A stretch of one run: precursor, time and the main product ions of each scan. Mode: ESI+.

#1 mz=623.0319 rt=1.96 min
  Mz=623.0317; relInt=100
  Mz=540.0032; relInt=83
  Mz=558.0143; relInt=32
  Mz=477.9838; relInt=30
  Mz=475.9874; relInt=20
  Mz=393.9595; relInt=17
  Mz=455.9801; relInt=17
  Mz=413.9679; relInt=12
  Mz=415.9639; relInt=11
  Mz=541.0053; relInt=9
  Mz=331.9403; relInt=8
  Mz=351.9462; relInt=7
  Mz=289.9264; relInt=6
  Mz=457.9747; relInt=5
  Mz=478.9818; relInt=3

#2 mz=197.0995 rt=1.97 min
  Mz=150.9316; relInt=100
  Mz=132.9177; relInt=98
  Mz=98.9264; relInt=72
  Mz=138.0266; relInt=59
  Mz=142.9153; relInt=30
  Mz=116.9417; relInt=28
  Mz=90.8963; relInt=23
  Mz=134.9550; relInt=22
  Mz=110.0252; relInt=18
  Mz=155.9373; relInt=18
  Mz=72.8802; relInt=16
  Mz=195.0595; relInt=14
  Mz=122.9980; relInt=14
  Mz=70.9006; relInt=13
  Mz=184.0421; relInt=12
  Mz=154.0382; relInt=11
  Mz=168.9450; relInt=11
  Mz=111.9380; relInt=10
  Mz=173.9502; relInt=10
  Mz=100.8946; relInt=9
  Mz=152.9710; relInt=8
  Mz=148.9287; relInt=7
  Mz=88.9178; relInt=7
  Mz=130.9227; relInt=5
  Mz=70.0084; relInt=5
  Mz=108.9125; relInt=4
  Mz=129.9547; relInt=4
  Mz=133.9182; relInt=4

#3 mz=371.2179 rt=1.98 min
  Mz=129.0608; relInt=100
  Mz=240.1113; relInt=25
  Mz=84.0278; relInt=24
  Mz=116.9423; relInt=10
  Mz=130.0638; relInt=9
  Mz=139.0476; relInt=9
  Mz=195.0836; relInt=9
  Mz=100.9545; relInt=8
  Mz=155.0455; relInt=7
  Mz=98.9235; relInt=7
  Mz=175.0874; relInt=7
  Mz=222.1029; relInt=6
  Mz=252.9505; relInt=6
  Mz=241.1082; relInt=5
  Mz=176.0322; relInt=5
  Mz=216.9208; relInt=5

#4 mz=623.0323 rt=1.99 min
  Mz=623.0327; relInt=100
  Mz=540.0027; relInt=87
  Mz=558.0139; relInt=36
  Mz=477.9830; relInt=34
  Mz=475.9880; relInt=17
  Mz=455.9811; relInt=17
  Mz=393.9599; relInt=16
  Mz=413.9679; relInt=12
  Mz=415.9653; relInt=10
  Mz=541.0062; relInt=10
  Mz=331.9379; relInt=8
  Mz=351.9469; relInt=6
  Mz=457.9770; relInt=5
  Mz=395.9571; relInt=5
  Mz=289.9245; relInt=4
  Mz=353.9429; relInt=4
  Mz=291.9200; relInt=4

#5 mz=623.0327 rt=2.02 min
  Mz=623.0320; relInt=100
  Mz=540.0032; relInt=94
  Mz=477.9835; relInt=39
  Mz=558.0132; relInt=32
  Mz=475.9877; relInt=22
  Mz=455.9810; relInt=20
  Mz=393.9608; relInt=17
  Mz=415.9646; relInt=14
  Mz=413.9672; relInt=14
  Mz=541.0053; relInt=12
  Mz=331.9393; relInt=9
  Mz=351.9462; relInt=8
  Mz=289.9243; relInt=7
  Mz=353.9416; relInt=5
  Mz=287.9287; relInt=4
  Mz=457.9755; relInt=4
  Mz=290.9083; relInt=4
  Mz=395.9565; relInt=4
  Mz=333.9359; relInt=4
  Mz=478.9822; relInt=4

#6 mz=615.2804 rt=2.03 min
  Mz=247.0886; relInt=100
  Mz=615.2809; relInt=27
  Mz=369.1645; relInt=17
  Mz=240.1111; relInt=13
  Mz=129.0611; relInt=11
  Mz=248.0916; relInt=11
  Mz=351.1519; relInt=10
  Mz=150.0211; relInt=10
  Mz=209.0644; relInt=7
  Mz=249.0852; relInt=5
  Mz=466.2248; relInt=5
  Mz=376.1394; relInt=5
  Mz=358.1295; relInt=4
  Mz=222.0998; relInt=4
  Mz=286.1196; relInt=4
  Mz=181.0656; relInt=4
  Mz=370.1682; relInt=3
  Mz=195.0811; relInt=3
  Mz=241.1131; relInt=3
  Mz=70.0065; relInt=3
  Mz=352.1567; relInt=3
  Mz=333.1399; relInt=3
  Mz=341.1660; relInt=2
  Mz=223.1016; relInt=2

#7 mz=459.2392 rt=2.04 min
  Mz=217.0915; relInt=100
  Mz=215.1106; relInt=24
  Mz=197.0989; relInt=10
  Mz=86.0435; relInt=8
  Mz=218.0922; relInt=8
  Mz=102.0071; relInt=5
  Mz=129.0236; relInt=4
  Mz=170.0847; relInt=4
  Mz=130.0096; relInt=4
  Mz=171.0801; relInt=4
  Mz=172.0371; relInt=4
  Mz=171.0364; relInt=4
  Mz=247.1118; relInt=3
  Mz=70.0068; relInt=3
  Mz=247.0844; relInt=3
  Mz=319.0417; relInt=3

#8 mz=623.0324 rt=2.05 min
  Mz=623.0320; relInt=100
  Mz=540.0020; relInt=76
  Mz=477.9836; relInt=29
  Mz=558.0150; relInt=28
  Mz=393.9602; relInt=16
  Mz=475.9884; relInt=15
  Mz=455.9815; relInt=11
  Mz=413.9681; relInt=10
  Mz=541.0065; relInt=10
  Mz=415.9637; relInt=10
  Mz=331.9401; relInt=8
  Mz=351.9458; relInt=6
  Mz=289.9241; relInt=6
  Mz=457.9743; relInt=5
  Mz=559.0170; relInt=4
  Mz=353.9424; relInt=4
  Mz=269.9159; relInt=4
  Mz=291.9207; relInt=4
  Mz=373.9549; relInt=4

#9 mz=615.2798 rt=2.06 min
  Mz=247.0886; relInt=100
  Mz=615.2787; relInt=20
  Mz=369.1645; relInt=17
  Mz=129.0603; relInt=15
  Mz=240.1101; relInt=14
  Mz=248.0914; relInt=13
  Mz=150.0204; relInt=11
  Mz=209.0648; relInt=8
  Mz=351.1534; relInt=7
  Mz=249.0849; relInt=6
  Mz=222.0978; relInt=6
  Mz=286.1205; relInt=5
  Mz=358.1297; relInt=5
  Mz=370.1677; relInt=4
  Mz=376.1425; relInt=4
  Mz=466.2249; relInt=4
  Mz=195.0832; relInt=3
  Mz=181.0650; relInt=3
  Mz=241.1146; relInt=3
  Mz=70.0077; relInt=3
  Mz=223.0835; relInt=3
  Mz=341.1664; relInt=3
  Mz=323.1556; relInt=3
  Mz=597.2668; relInt=2
  Mz=333.1418; relInt=2

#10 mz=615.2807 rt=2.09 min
  Mz=247.0878; relInt=100
  Mz=615.2809; relInt=33
  Mz=369.1659; relInt=27
  Mz=129.0600; relInt=22
  Mz=248.0936; relInt=19
  Mz=240.1117; relInt=18
  Mz=351.1536; relInt=15
  Mz=209.0683; relInt=10
  Mz=150.0197; relInt=9
  Mz=181.0651; relInt=8
  Mz=286.1165; relInt=8
  Mz=370.1719; relInt=6
  Mz=352.1542; relInt=5
  Mz=360.1367; relInt=5
  Mz=223.0824; relInt=5
  Mz=222.0968; relInt=4
  Mz=376.1499; relInt=4
  Mz=323.1547; relInt=4
  Mz=466.2160; relInt=4
  Mz=205.0681; relInt=4
  Mz=227.0737; relInt=4
  Mz=337.0940; relInt=4
  Mz=577.2169; relInt=4
  Mz=241.1140; relInt=3
  Mz=210.0676; relInt=3
  Mz=224.1126; relInt=3
  Mz=301.1339; relInt=3
  Mz=70.0087; relInt=3

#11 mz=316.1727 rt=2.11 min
  Mz=149.0222; relInt=100
  Mz=173.0958; relInt=38
  Mz=104.9853; relInt=34
  Mz=98.9267; relInt=27
  Mz=194.9701; relInt=23
  Mz=116.9419; relInt=17
  Mz=116.0260; relInt=16
  Mz=215.9578; relInt=14
  Mz=86.0435; relInt=13
  Mz=150.0258; relInt=13
  Mz=176.9588; relInt=12
  Mz=134.9575; relInt=9
  Mz=128.0644; relInt=8
  Mz=197.9456; relInt=7
  Mz=105.9923; relInt=5
  Mz=292.9691; relInt=5
  Mz=212.9849; relInt=5
  Mz=129.0604; relInt=4
  Mz=101.9005; relInt=3
  Mz=179.9336; relInt=3
  Mz=274.9604; relInt=3
  Mz=174.0999; relInt=3
  Mz=150.9220; relInt=3
  Mz=232.9325; relInt=3
  Mz=250.9487; relInt=3
  Mz=142.0088; relInt=2
  Mz=86.0073; relInt=2
  Mz=212.9429; relInt=2

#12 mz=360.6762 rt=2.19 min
  Mz=110.0255; relInt=100
  Mz=129.0602; relInt=67
  Mz=116.0264; relInt=61
  Mz=292.9674; relInt=25
  Mz=176.0863; relInt=20
  Mz=163.0398; relInt=18
  Mz=86.0439; relInt=18
  Mz=104.9854; relInt=16
  Mz=130.0690; relInt=10
  Mz=84.0275; relInt=10
  Mz=215.1152; relInt=10
  Mz=253.1073; relInt=10
  Mz=226.0906; relInt=10
  Mz=319.1228; relInt=10
  Mz=83.9905; relInt=9
  Mz=289.1386; relInt=9
  Mz=166.0264; relInt=9
  Mz=235.0950; relInt=9
  Mz=70.0072; relInt=9
  Mz=337.1401; relInt=8
  Mz=299.0698; relInt=8
  Mz=279.1314; relInt=8
  Mz=156.0405; relInt=8
  Mz=138.0248; relInt=7
  Mz=143.0406; relInt=7
  Mz=139.0488; relInt=7
  Mz=223.1313; relInt=7
  Mz=303.1389; relInt=7

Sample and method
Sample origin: Bacteroides vulgatus
Instrument: impact HD
Study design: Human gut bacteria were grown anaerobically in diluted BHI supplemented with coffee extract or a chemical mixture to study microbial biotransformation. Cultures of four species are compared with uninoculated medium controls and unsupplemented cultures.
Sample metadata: strain: ATCC 8482; extract: 50% methanol-water; setting: anaerobic; treatment: chemical mixture; medium: diluted BHI; time: 48 h
Title: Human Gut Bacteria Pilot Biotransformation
